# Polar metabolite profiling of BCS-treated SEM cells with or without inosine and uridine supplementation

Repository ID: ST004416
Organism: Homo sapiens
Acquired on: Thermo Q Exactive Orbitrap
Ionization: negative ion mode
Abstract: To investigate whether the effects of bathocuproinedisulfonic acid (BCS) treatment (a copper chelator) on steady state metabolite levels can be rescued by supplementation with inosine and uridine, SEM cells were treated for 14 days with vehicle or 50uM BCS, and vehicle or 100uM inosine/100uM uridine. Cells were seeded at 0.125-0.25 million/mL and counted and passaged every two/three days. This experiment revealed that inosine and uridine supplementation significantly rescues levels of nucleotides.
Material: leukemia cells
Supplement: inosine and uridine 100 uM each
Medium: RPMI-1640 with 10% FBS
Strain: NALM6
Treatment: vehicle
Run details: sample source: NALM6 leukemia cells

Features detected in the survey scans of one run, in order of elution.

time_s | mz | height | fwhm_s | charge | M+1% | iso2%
599 | 260.992 | 1.5e5 | 27 | - | - | -
601 | 535.037 | 2.3e5 | 13 | - | - | -
602 | 426.031 | 6.7e5 | 13 | - | - | -
602 | 459.000 | 5.0e5 | 13 | - | - | -
602 | 452.992 | 3.4e5 | 14 | - | - | -
602 | 73.029 | 2.1e5 | 15 | - | - | -
602 | 207.096 | 1.9e5 | 7 | - | - | -
603 | 422.999 | 1.4e6 | 35 | - | - | -
603 | 72.993 | 9.1e5 | 6 | - | - | -
603 | 135.023 | 7.0e5 | 29 | - | - | -
603 | 135.047 | 3.3e5 | 12 | - | - | -
603 | 101.005 | 2.6e5 | 49 | - | - | -
604 | 534.969 | 1.2e6 | 13 | 1 | 24 | -
604 | 217.036 | 1.0e6 | 17 | - | - | -
604 | 88.986 | 3.8e5 | 36 | - | - | -
604 | 422.796 | 3.3e5 | 22 | - | - | -
604 | 365.084 | 2.6e5 | 12 | - | - | -
604 | 86.001 | 2.2e5 | 16 | - | - | -
604 | 453.994 | 2.1e5 | 17 | - | - | -
604 | 84.009 | 1.7e5 | 17 | - | - | -
605 | 423.046 | 1.1e6 | 22 | - | - | -
605 | 207.025 | 8.3e5 | 17 | - | - | -
605 | 422.056 | 5.3e5 | 27 | - | - | -
605 | 379.088 | 3.4e5 | 82 | - | - | -
605 | 795.055 | 2.8e5 | 7 | - | - | -
605 | 206.936 | 2.6e5 | 22 | - | - | -
605 | 319.044 | 2.1e5 | 16 | - | - | -
605 | 96.977 | 1.9e5 | 53 | - | - | -
605 | 105.509 | 1.6e5 | 7 | - | - | -
605 | 76.012 | 1.4e5 | 9 | - | - | -
606 | 647.006 | 1.8e6 | 10 | 1 | 26 | -
606 | 282.020 | 9.3e5 | 10 | - | - | -
606 | 422.984 | 5.7e5 | 35 | - | - | -
606 | 311.062 | 3.8e5 | 26 | - | - | -
606 | 421.996 | 3.5e5 | 35 | - | - | -
606 | 290.008 | 2.2e5 | 24 | - | - | -
606 | 307.033 | 1.6e5 | 10 | - | - | -
606 | 74.000 | 1.2e5 | 7 | - | - | -
608 | 87.009 | 1.4e6 | 5 | - | - | -
608 | 228.997 | 1.3e6 | 47 | - | - | -
608 | 332.062 | 1.2e6 | 19 | 1 | 15 | -
608 | 80.965 | 1.1e6 | 307 | - | - | -
608 | 71.014 | 6.6e5 | 10 | - | - | -
608 | 261.025 | 4.2e5 | 15 | - | - | -
608 | 195.052 | 4.1e5 | 19 | - | - | -
608 | 738.986 | 2.2e5 | 15 | - | - | -
609 | 157.013 | 1.1e6 | 20 | - | - | -
609 | 424.055 | 5.7e5 | 27 | - | - | -
609 | 602.987 | 5.7e5 | 19 | - | - | -
609 | 105.758 | 5.6e5 | 34 | - | - | -
609 | 89.006 | 4.9e5 | 5 | - | - | -
609 | 367.987 | 4.4e5 | 14 | 2 | 54 | -
609 | 267.036 | 4.0e5 | 22 | - | - | -
609 | 229.987 | 3.6e5 | 12 | - | - | -
609 | 423.248 | 3.4e5 | 26 | - | - | -
609 | 437.005 | 3.1e5 | 10 | - | - | -
609 | 477.069 | 2.4e5 | 23 | - | - | -
609 | 218.024 | 2.1e5 | 20 | - | - | -
610 | 135.073 | 1.5e6 | 13 | - | - | -
610 | 279.052 | 1.2e6 | 50 | - | - | -
610 | 134.049 | 9.7e5 | 21 | - | - | -
610 | 289.115 | 2.8e5 | 10 | - | - | -
610 | 713.505 | 2.3e5 | 20 | - | - | -
610 | 757.967 | 2.2e5 | 16 | - | - | -
610 | 101.003 | 2.2e5 | 27 | - | - | -
611 | 134.989 | 1.2e6 | 21 | - | - | -
611 | 423.060 | 5.4e5 | 35 | - | - | -
612 | 128.037 | 1.7e6 | 23 | - | - | -
612 | 134.987 | 6.9e5 | 10 | - | - | -
612 | 545.968 | 6.0e5 | 17 | - | - | -
612 | 423.255 | 4.9e5 | 13 | - | - | -
612 | 228.984 | 3.6e5 | 19 | - | - | -
612 | 587.980 | 3.3e5 | 15 | - | - | -
612 | 207.094 | 2.9e5 | 20 | - | - | -
612 | 157.016 | 2.7e5 | 14 | - | - | -
612 | 533.206 | 2.2e5 | 22 | - | - | -
612 | 99.007 | 1.9e5 | 35 | - | - | -
612 | 81.778 | 1.9e5 | 10 | - | - | -
612 | 210.023 | 1.9e5 | 16 | - | - | -
612 | 242.013 | 1.7e5 | 16 | - | - | -
613 | 87.009 | 1.3e6 | 10 | - | - | -
613 | 367.486 | 1.1e6 | 14 | 1 | 21 | -
613 | 264.473 | 1.0e6 | 17 | - | - | -
613 | 135.021 | 7.2e5 | 19 | - | - | -
613 | 422.789 | 3.9e5 | 21 | - | - | -
613 | 397.964 | 2.8e5 | 13 | - | - | -
613 | 158.926 | 2.8e5 | 20 | - | - | -
613 | 362.052 | 2.1e5 | 10 | - | - | -
613 | 190.037 | 1.9e5 | 16 | - | - | -
613 | 141.021 | 1.8e5 | 15 | - | - | -
613 | 139.024 | 1.7e5 | 12 | - | - | -
615 | 78.959 | 7.3e5 | 20 | - | - | -
615 | 135.075 | 6.0e5 | 14 | - | - | -
615 | 392.903 | 5.6e5 | 17 | - | - | -
615 | 389.017 | 1.4e5 | 22 | - | - | -
615 | 134.019 | 1.2e5 | 10 | - | - | -
616 | 402.995 | 8.2e5 | 15 | - | - | -
616 | 306.051 | 3.7e5 | 22 | - | - | -
616 | 243.015 | 2.5e5 | 9 | - | - | -
616 | 263.058 | 1.4e5 | 22 | - | - | -
